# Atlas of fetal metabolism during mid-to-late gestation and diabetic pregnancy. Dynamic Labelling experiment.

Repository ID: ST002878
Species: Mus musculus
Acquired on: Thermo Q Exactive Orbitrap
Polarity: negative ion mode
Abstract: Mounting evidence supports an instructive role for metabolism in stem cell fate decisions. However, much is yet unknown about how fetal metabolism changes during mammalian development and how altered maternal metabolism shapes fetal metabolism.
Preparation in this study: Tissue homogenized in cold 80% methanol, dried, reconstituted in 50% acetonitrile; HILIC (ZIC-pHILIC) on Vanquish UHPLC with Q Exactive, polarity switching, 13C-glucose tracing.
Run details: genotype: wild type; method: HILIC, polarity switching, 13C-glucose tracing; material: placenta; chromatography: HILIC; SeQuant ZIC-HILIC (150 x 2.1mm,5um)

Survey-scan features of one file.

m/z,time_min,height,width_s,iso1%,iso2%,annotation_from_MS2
867.5139,1.58,3.4e5,9,-,-,
265.1472,1.64,6.9e6,9,12,-,
485.2810,1.64,4.4e6,12,32,-,
311.1678,1.64,3.8e6,12,-,-,
325.1833,1.64,3.8e6,12,-,-,
885.5473,1.64,1.9e6,9,53,-,
339.1987,1.64,1.8e6,12,-,-,
297.1523,1.64,1.2e6,9,-,-,
293.1783,1.64,7.1e5,12,-,-,
834.5270,1.64,6.7e5,9,-,-,
810.5273,1.64,5.4e5,9,-,-,
309.1732,1.64,4.9e5,9,-,-,
786.5284,1.64,3.0e5,9,-,-,
255.2322,1.69,4.8e7,12,17,1,
227.2007,1.69,2.2e7,11,14,-,
283.2634,1.69,2.0e7,12,20,2,
281.2481,1.69,1.1e7,12,20,-,
279.2323,1.69,8.1e6,12,19,-,
303.2322,1.69,6.7e6,12,23,-,
327.2321,1.69,4.7e6,12,25,-,
253.2165,1.69,2.2e6,12,15,-,
447.1330,1.69,2.1e6,12,20,-,
697.2893,1.69,1.4e6,12,37,-,
329.2477,1.69,1.0e6,12,-,-,
277.2166,1.69,5.8e5,9,-,-,
241.2165,1.69,5.5e5,12,-,-,
331.2634,1.69,4.9e5,9,-,-,
269.2483,1.69,4.7e5,12,-,-,
305.2478,1.69,3.9e5,12,-,-,
746.5115,1.69,3.7e5,12,70,-,
271.2272,1.69,3.4e5,12,-,-,
766.5366,1.69,3.3e5,14,48,-,
790.5372,1.69,2.9e5,11,34,-,
555.2710,1.69,2.8e5,9,-,-,
297.2427,1.69,2.8e5,15,-,-,
762.5064,1.69,2.7e5,9,-,-,
299.2585,1.69,2.7e5,15,-,-,
722.5115,1.69,2.6e5,14,50,-,
842.5533,1.74,1.8e6,20,47,-,
308.2952,1.74,1.8e6,14,25,-,
186.1123,1.74,1.6e6,14,-,-,
199.1693,1.74,6.5e5,14,-,-,
866.5531,1.74,6.0e5,17,46,-,
280.2845,1.74,6.0e5,14,-,-,
339.2275,1.74,5.8e5,14,-,-,
310.3104,1.74,5.1e5,11,-,-,
248.0797,1.74,2.9e5,11,-,-,
269.2119,1.74,2.8e5,11,-,-,
213.1849,1.74,2.4e5,11,-,-,
280.2637,1.78,3.7e8,11,20,2,
278.2484,1.78,4.3e7,11,19,-,
254.2483,1.78,2.0e7,11,17,-,
282.2794,1.78,1.2e7,11,18,2,
292.2275,1.78,5.9e6,11,19,-,
296.2587,1.78,5.4e6,11,18,-,
294.2430,1.78,2.9e6,11,18,-,
276.2329,1.78,1.4e6,11,-,-,
205.1587,1.78,1.3e6,11,-,-,
818.5535,1.78,1.1e6,20,49,-,
324.2537,1.78,1.1e6,11,18,-,
170.1174,1.78,8.3e5,24,12,-,
70.0659,1.78,7.9e5,11,-,-,
310.2378,1.78,6.6e5,14,-,-,
308.2592,1.78,5.8e5,11,-,-,
868.5682,1.78,5.4e5,17,47,-,
134.8932,1.78,4.0e5,17,-,-,
393.2153,1.78,3.9e5,11,-,-,
308.2225,1.78,3.4e5,11,-,-,
377.2202,1.78,3.4e5,11,-,-,
323.2328,1.78,2.9e5,11,-,-,
341.2436,1.78,2.7e5,11,-,-,
201.0216,1.83,3.7e6,9,-,-,
157.1221,1.83,2.8e6,14,10,-,
619.2871,1.83,1.7e6,9,36,-,LPI 20:4; C29H49O12P [M-H]-
226.2167,1.83,1.2e6,12,-,-,
870.5845,1.83,8.4e5,24,52,24,
135.0437,1.83,8.3e5,15,-,-,
820.5687,1.83,7.7e5,21,46,18,
314.2693,1.83,6.3e5,14,-,-,
312.2538,1.83,6.2e5,14,-,-,
846.5845,1.83,5.3e5,27,53,-,
599.3188,1.83,5.1e5,9,-,-,
761.5438,1.83,4.4e5,15,53,-,
198.1852,1.83,4.3e5,9,-,-,
171.1377,1.83,4.1e5,14,-,-,
794.5532,1.83,4.1e5,21,45,-,
391.1993,1.83,3.9e5,12,-,-,
792.5376,1.83,3.6e5,21,49,-,
199.0060,1.88,2.3e6,9,-,-,
763.5589,1.88,1.6e6,15,42,14,
480.3082,1.88,1.1e6,12,21,-,
436.2821,1.88,8.4e5,9,21,-,
500.2768,1.88,4.8e5,9,-,-,
524.2765,1.88,4.3e5,12,-,-,
462.2979,1.88,3.8e5,9,-,-,
628.3238,1.88,3.4e5,12,-,-,
478.2926,1.88,3.3e5,9,-,-,
165.0395,1.88,2.9e5,12,-,-,
464.3135,1.88,2.5e5,12,-,-,
584.3553,1.93,7.7e6,12,31,6,
437.2663,1.93,2.4e6,12,22,-,
582.3399,1.93,1.6e6,12,32,-,
604.3240,1.93,1.5e6,12,33,-,
580.3239,1.93,1.4e6,9,28,-,
435.2506,1.93,1.4e6,9,21,-,
148.9512,1.93,1.4e6,12,-,-,
143.1064,1.93,1.2e6,12,-,-,
452.2772,1.93,9.0e5,12,-,-,
343.1905,1.93,6.0e5,12,-,-,
433.2349,1.93,4.9e5,9,-,-,
540.3292,1.93,4.3e5,9,-,-,
463.2822,1.93,4.2e5,12,-,-,
556.3240,1.98,1.3e7,13,28,6,
409.2351,1.98,5.0e6,13,20,-,
361.2012,1.98,1.6e6,13,-,-,
187.0059,1.98,1.4e6,13,-,-,
345.2061,1.98,8.1e5,13,-,-,
243.1707,1.98,8.0e5,10,-,-,
494.3240,1.98,5.6e5,13,-,-,
277.1551,1.98,3.0e5,9,-,-,
514.2826,2.03,6.4e5,13,-,-,
129.0907,2.03,5.2e5,16,-,-,
313.1187,2.03,4.3e5,10,-,-,
129.0544,2.09,4.2e6,13,-,-,
115.0751,2.09,6.3e5,16,-,-,
112.9842,2.09,5.2e5,13,-,-,
347.2218,2.09,2.7e5,19,-,-,
131.0700,2.14,9.3e5,10,-,-,
202.1074,2.14,7.3e5,13,14,-,
172.0967,2.14,7.1e5,13,10,-,
135.0438,2.14,6.9e5,13,-,-,
201.1234,2.14,5.0e5,49,-,-,
247.1114,2.14,4.3e5,10,-,-,
172.9901,2.20,1.7e7,13,7,4,
148.9996,2.31,3.3e5,13,-,-,
190.0532,2.36,6.2e5,36,9,5,
172.9567,2.41,2.9e5,142,-,-,
194.9047,2.41,2.7e5,94,-,-,
188.9852,2.47,8.2e5,13,-,-,
134.0459,2.47,3.7e5,23,5,-,
121.0282,2.57,3.8e6,23,7,-,
94.9793,2.63,1.2e6,105,-,-,
117.0544,2.63,4.0e5,29,6,-,
123.9007,2.68,3.3e5,16,-,-,
114.9349,2.68,3.1e5,13,-,-,
121.0392,2.68,2.5e5,16,-,-,
194.0118,2.85,8.0e5,23,7,4,
231.1340,2.95,2.6e5,29,10,-,
204.0656,3.22,7.1e5,16,11,-,
217.1184,3.22,4.1e5,26,8,-,
103.0387,3.28,1.0e6,19,4,-,
212.0013,3.33,5.2e6,13,9,4,
111.0186,3.33,1.3e6,16,6,-,
189.0328,3.50,7.0e5,20,5,4,
134.0459,3.50,4.3e5,29,5,-,
155.0449,3.50,3.0e5,20,6,-,
218.1024,3.55,3.1e6,26,9,1,
94.9793,3.61,1.3e6,39,-,-,
110.9744,3.61,7.6e5,16,-,-,
189.0029,3.72,6.8e5,16,7,-,
353.0326,3.72,4.3e5,13,-,-,C15H13O8S-
117.0180,3.72,3.4e5,19,-,-,
130.0496,3.72,2.9e5,35,6,-,
166.0168,3.82,7.6e6,22,6,9,
190.0709,3.82,4.5e5,25,13,6,
112.0503,3.88,2.6e5,19,-,-,
103.0387,3.93,8.8e5,19,8,9,
89.0230,3.93,7.2e5,9,-,-,
82.9528,3.93,5.0e5,13,-,-,
181.0494,3.98,1.6e6,19,9,-,
196.0274,3.98,1.1e6,19,7,4,
92.0329,3.98,7.5e5,13,-,-,
90.0263,4.03,1.0e6,9,-,-,
178.0167,4.03,6.2e5,16,7,4,
164.0705,4.09,5.2e6,16,8,-,
111.0186,4.09,5.8e5,19,6,-,
160.0602,4.09,4.8e5,19,6,-,
243.0613,4.09,4.4e5,19,12,-,
147.0438,4.09,3.6e5,16,10,-,
279.0381,4.09,3.5e5,16,12,35,
89.0229,4.14,8.7e7,13,0,11,
92.0330,4.19,5.0e7,13,0,1,
150.0117,4.19,6.2e5,22,6,6,
89.0276,4.19,3.1e5,16,-,-,
89.0230,4.25,1.6e8,13,0,6,
90.0263,4.25,1.6e7,16,5,2,
187.0407,4.25,9.4e6,16,18,12,
190.0508,4.25,4.7e6,16,11,5,C10H8NO3-
186.0443,4.25,2.3e6,16,20,75,
189.0544,4.25,1.1e6,13,14,43,
270.9748,4.25,9.8e5,19,-,-,
87.0074,4.25,6.5e5,16,9,19,
193.0609,4.25,5.5e5,16,-,-,
288.9852,4.25,3.4e5,19,-,-,
115.0192,4.25,2.7e5,16,-,-,
273.9849,4.25,2.7e5,19,-,-,
269.9783,4.25,2.5e5,19,-,-,
92.0330,4.30,4.0e7,10,0,1,
89.0199,4.30,7.3e5,19,-,-,
135.0298,4.35,3.6e6,16,6,-,
157.0118,4.35,2.9e5,19,-,-,
146.0445,4.41,2.9e5,16,8,-,
193.0706,4.46,1.1e6,20,8,-,
142.0859,4.46,3.0e5,20,8,-,
226.0823,4.46,2.7e5,20,13,5,
317.1244,4.52,2.8e5,23,15,-,
152.0009,4.57,3.3e6,19,4,4,
217.0819,4.67,9.9e5,19,18,13,
196.0716,4.67,4.4e5,19,9,-,
128.0339,4.73,1.3e7,15,7,3,
160.0601,4.73,7.6e5,12,8,2,
184.0967,4.78,2.2e6,15,9,-,
159.0761,4.78,8.1e5,15,6,-,
111.0186,4.78,5.1e5,15,16,-,
130.0859,4.83,1.8e7,31,7,-,
116.0703,4.83,1.3e7,18,5,-,
169.0970,4.83,3.3e6,24,8,-,
178.0708,4.83,1.8e6,18,7,-,
293.1751,4.83,3.0e5,92,20,-,
102.0546,4.83,3.0e5,21,-,-,
267.0728,4.88,8.4e6,18,12,2,
135.0298,4.88,6.3e5,18,-,-,
148.0424,4.92,7.8e6,15,6,4,
253.0184,4.92,2.7e5,15,-,-,
126.0183,4.92,2.5e5,15,-,-,
187.0712,4.98,7.6e5,15,11,-,
189.0869,4.98,4.2e5,15,7,-,
182.0116,4.98,3.0e5,16,-,-,
146.0445,5.03,5.2e6,16,5,1,
203.0815,5.03,3.8e6,16,12,-,
116.0340,5.03,8.0e5,16,-,-,
74.0234,5.03,3.9e5,16,-,-,
189.0393,5.08,9.1e5,16,7,-,
225.0635,5.08,3.6e5,13,-,-,
124.9901,5.14,4.6e6,16,2,4,
122.9744,5.19,4.4e5,59,-,-,
163.0600,5.25,1.0e6,17,5,-,
172.9567,5.31,8.8e5,24,-,-,
154.9461,5.31,6.1e5,24,-,-,
242.0774,5.31,2.6e5,17,10,-,
129.0180,5.36,2.8e6,17,5,-,
191.0186,5.36,1.7e6,21,7,-,
372.9696,5.36,6.3e5,17,13,6,
294.9926,5.36,5.2e5,21,6,-,
146.0809,5.42,2.8e5,14,-,-,
151.0248,5.48,6.9e6,17,6,4,
243.0615,5.48,1.6e6,17,9,1,
173.0555,5.54,2.8e5,16,-,-,
220.0817,5.54,2.5e5,16,9,-,
116.0703,5.59,8.6e6,16,5,-,
152.9945,5.59,8.2e5,13,-,-,
105.0180,5.81,4.4e5,16,-,-,
114.0547,5.86,5.6e6,16,6,1,
282.0837,5.86,1.4e6,16,11,2,
151.0599,5.86,4.0e5,16,-,-,
226.9954,5.86,3.0e5,35,6,32,
254.0332,5.91,5.4e5,13,11,-,
175.0712,5.91,3.0e5,19,-,-,
168.0766,5.91,2.4e5,16,-,-,
300.0387,5.97,1.6e6,42,8,5,
212.0224,5.97,8.3e5,13,-,-,
170.9956,5.97,5.5e5,66,-,-,
187.1076,5.97,3.2e5,16,-,-,
259.1292,5.97,2.4e5,19,-,-,
180.0654,6.02,5.4e6,13,10,-,
94.9793,6.02,1.8e6,49,-,-,
383.1214,6.02,7.1e5,10,-,-,Tyrosine; C9H11NO3 [2M+Na-2H]-
226.0381,6.02,6.8e5,19,6,5,
391.1534,6.02,5.9e5,16,-,-,
202.0474,6.02,5.6e5,16,-,-,
270.0646,6.02,5.4e5,16,8,-,
88.0390,6.02,4.4e5,16,-,-,
166.0167,6.02,4.3e5,19,-,-,
354.0307,6.02,3.7e5,13,-,-,
131.0448,6.02,2.7e5,16,-,-,
784.1479,6.02,2.5e5,13,34,-,
196.0274,6.02,2.5e5,29,6,-,
101.0230,6.07,9.8e5,10,-,-,
341.1706,6.07,3.7e5,13,-,-,
225.0369,6.18,4.5e5,18,-,-,
139.0419,6.18,3.6e5,16,-,-,
138.0385,6.18,2.6e5,16,-,-,
101.0230,6.23,1.3e7,14,4,1,
222.0973,6.23,4.3e6,14,8,1,
262.1288,6.23,3.1e6,14,12,-,
169.0970,6.23,2.3e6,18,8,-,
73.0281,6.23,1.1e6,14,-,-,
160.0965,6.23,8.7e5,14,7,-,
544.3069,6.23,8.5e5,14,25,6,
83.0124,6.23,5.0e5,14,-,-,
584.3381,6.23,3.6e5,12,28,7,
283.0290,6.23,3.6e5,14,-,-,
71.0124,6.23,3.6e5,14,-,-,
423.2336,6.23,3.5e5,14,17,-,
705.4118,6.23,3.0e5,12,33,-,
158.1173,6.27,3.3e6,14,7,-,
173.0079,6.27,2.0e6,17,6,1,
146.0809,6.27,1.1e6,17,5,-,
99.0438,6.27,8.6e5,14,5,-,
103.0023,6.27,4.6e5,14,-,-,
163.0234,6.27,4.4e5,14,5,-,
542.3276,6.27,4.0e5,11,22,-,
220.1180,6.27,3.3e5,14,9,-,
203.1025,6.27,3.0e5,14,-,-,
173.0919,6.32,3.5e6,11,6,-,
164.0373,6.32,1.5e6,11,-,-,
111.0186,6.32,1.1e6,14,5,9,
287.0513,6.32,9.2e5,14,13,-,
142.9972,6.32,8.3e5,17,5,-,
80.9154,6.32,3.9e5,14,-,-,
144.1016,6.32,3.3e5,17,-,-,
78.9175,6.32,3.1e5,14,-,-,
236.0766,6.32,2.7e5,14,-,-,
165.0392,6.36,6.5e5,28,-,-,
196.0733,6.36,3.4e5,15,-,-,
323.0780,6.36,2.5e5,15,19,-,
102.0547,6.41,3.0e5,18,-,-,
135.0285,6.46,3.2e7,16,5,1,
167.0198,6.46,2.4e7,13,5,-,
279.0521,6.46,5.9e6,13,-,-,
335.0487,6.46,1.7e6,13,-,-,
278.0558,6.46,1.5e6,13,-,-,
211.0002,6.46,8.2e5,13,-,-,
192.9873,6.46,3.4e5,10,-,-,
168.0172,6.46,2.9e5,13,-,-,
239.0027,6.52,1.3e6,13,-,-,
325.0938,6.52,7.1e5,13,14,-,
75.0074,6.52,5.8e5,16,-,-,
316.9800,6.52,3.5e5,13,-,-,
238.0063,6.52,3.0e5,13,-,-,
117.0179,6.52,2.9e5,19,-,-,
245.0425,6.57,4.1e6,13,8,7,
157.0354,6.57,3.8e6,13,4,-,
226.9955,6.57,2.4e6,17,6,34,
129.0180,6.57,1.6e6,13,5,-,
217.0474,6.57,1.2e6,13,-,-,
174.0395,6.57,1.1e6,13,7,-,
197.8068,6.57,1.0e6,16,-,-,
246.0563,6.57,1.0e6,16,7,48,
208.9336,6.57,9.0e5,13,-,-,
181.0705,6.57,8.7e5,17,9,-,
195.8098,6.57,7.8e5,16,-,-,
145.0129,6.57,7.7e5,17,5,-,
92.9266,6.57,7.0e5,13,-,-,
258.9203,6.57,6.3e5,13,-,-,
196.0638,6.57,6.0e5,16,-,-,
114.0295,6.57,5.7e5,13,-,-,
312.9075,6.57,5.5e5,13,-,-,
199.8039,6.57,5.2e5,16,-,-,
134.8933,6.57,5.2e5,16,-,-,
94.9237,6.57,4.9e5,13,-,-,
276.9308,6.57,4.5e5,13,-,-,
179.0549,6.57,4.4e5,23,-,-,
219.0445,6.57,4.3e5,13,-,-,
232.9237,6.57,4.2e5,17,-,-,
226.0380,6.57,4.2e5,13,-,-,
285.0448,6.57,4.2e5,13,-,-,
99.0074,6.57,3.9e5,20,-,-,
210.9306,6.57,3.7e5,13,-,-,
330.9181,6.57,3.6e5,13,-,-,
292.0667,6.57,3.5e5,13,17,-,
111.0074,6.57,3.3e5,42,-,-,
209.0656,6.57,3.1e5,17,14,-,
193.0122,6.57,2.8e5,13,-,-,
208.9848,6.57,2.7e5,22,6,36,
286.9113,6.57,2.4e5,13,-,-,
139.9832,6.68,8.5e5,13,-,-,
172.9567,6.74,4.2e5,17,-,-,
87.0073,6.74,3.7e5,23,-,-,
154.9460,6.74,2.8e5,17,-,-,
242.0332,6.79,1.8e7,13,6,4,
181.0276,6.79,4.0e5,20,-,-,
118.0496,6.85,9.4e6,16,4,-,
280.1031,6.85,2.2e6,13,23,10,
290.0875,6.85,1.2e6,16,11,-,
160.0602,6.85,8.9e5,13,12,-,
286.1232,6.85,8.1e5,13,-,-,
250.0924,6.85,7.7e5,13,27,15,
259.0904,6.85,6.5e5,13,-,-,
298.1136,6.85,6.2e5,16,23,12,
170.9956,6.85,5.6e5,45,-,-,
139.0057,6.85,3.6e5,29,-,-,
162.0669,6.85,3.4e5,13,-,-,
256.1126,6.85,3.3e5,13,-,-,
304.1337,6.85,2.5e5,16,-,-,
132.0563,6.85,2.5e5,16,-,-,
74.0234,6.85,2.4e5,13,-,-,
308.0979,6.90,2.5e7,13,12,2,
617.2029,6.90,2.1e6,13,-,-,
87.0073,6.90,1.2e6,13,-,-,
170.0446,6.90,8.9e5,13,-,-,
449.1376,6.90,4.6e5,13,-,-,
192.0502,6.90,4.0e5,13,-,-,
322.0941,6.90,3.5e5,10,-,-,
330.0798,6.90,3.4e5,13,-,-,
119.0336,6.90,3.3e5,16,-,-,
496.1464,6.90,3.1e5,13,-,-,
195.0498,6.96,5.7e7,13,7,1,
383.0989,6.96,2.0e6,13,25,13,
399.0938,6.96,2.0e6,13,-,-,
